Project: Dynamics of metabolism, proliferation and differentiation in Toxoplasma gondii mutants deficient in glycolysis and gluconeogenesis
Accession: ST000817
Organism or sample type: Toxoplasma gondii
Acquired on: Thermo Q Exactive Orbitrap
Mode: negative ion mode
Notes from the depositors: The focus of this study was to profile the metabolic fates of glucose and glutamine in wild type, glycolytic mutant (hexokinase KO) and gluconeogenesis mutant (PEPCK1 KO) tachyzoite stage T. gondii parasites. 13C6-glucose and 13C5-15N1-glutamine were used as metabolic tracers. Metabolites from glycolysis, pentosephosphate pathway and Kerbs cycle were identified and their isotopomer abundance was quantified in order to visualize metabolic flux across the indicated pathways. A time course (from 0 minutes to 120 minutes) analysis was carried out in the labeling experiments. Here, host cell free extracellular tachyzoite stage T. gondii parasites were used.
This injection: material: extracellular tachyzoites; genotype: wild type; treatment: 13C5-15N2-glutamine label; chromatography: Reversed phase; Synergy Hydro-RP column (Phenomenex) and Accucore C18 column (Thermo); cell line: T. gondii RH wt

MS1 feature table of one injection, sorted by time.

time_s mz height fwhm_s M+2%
85 782.831 1.5e5 1 -
85 768.792 1.3e5 1 -
85 222.037 1.3e5 3 -
85 376.895 1.2e5 2 -
85 467.050 1.1e5 1 -
85 348.892 1.0e5 2 -
85 752.815 3.1e5 2 -
85 540.989 2.6e5 2 -
85 465.053 2.4e5 2 -
85 485.031 2.3e5 2 -
85 684.983 2.0e5 2 -
85 639.994 1.8e5 2 -
85 126.904 1.6e5 10 -
85 497.008 1.6e5 2 -
85 451.001 1.5e5 2 -
85 658.890 1.3e5 1 -
85 161.978 1.2e5 5 -
85 852.914 1.2e5 2 -
85 380.939 1.1e5 1 -
85 360.917 1.1e5 1 -
85 438.927 8.4e4 1 -
86 758.832 3.5e5 1 -
86 371.050 3.3e5 2 -
86 343.043 3.0e5 2 -
86 706.821 2.9e5 2 -
86 768.952 2.9e5 2 -
86 676.964 2.7e5 1 -
86 742.855 2.5e5 2 -
86 608.977 2.5e5 2 -
86 590.902 2.3e5 1 58
86 491.048 2.3e5 2 -
86 553.019 2.2e5 2 -
86 592.838 2.0e5 1 -
86 564.996 1.8e5 1 -
86 299.023 1.6e5 2 -
86 820.803 1.6e5 1 -
86 804.826 1.5e5 1 -
86 352.007 1.4e5 1 -
86 456.863 1.3e5 1 -
86 174.892 1.2e5 5 -
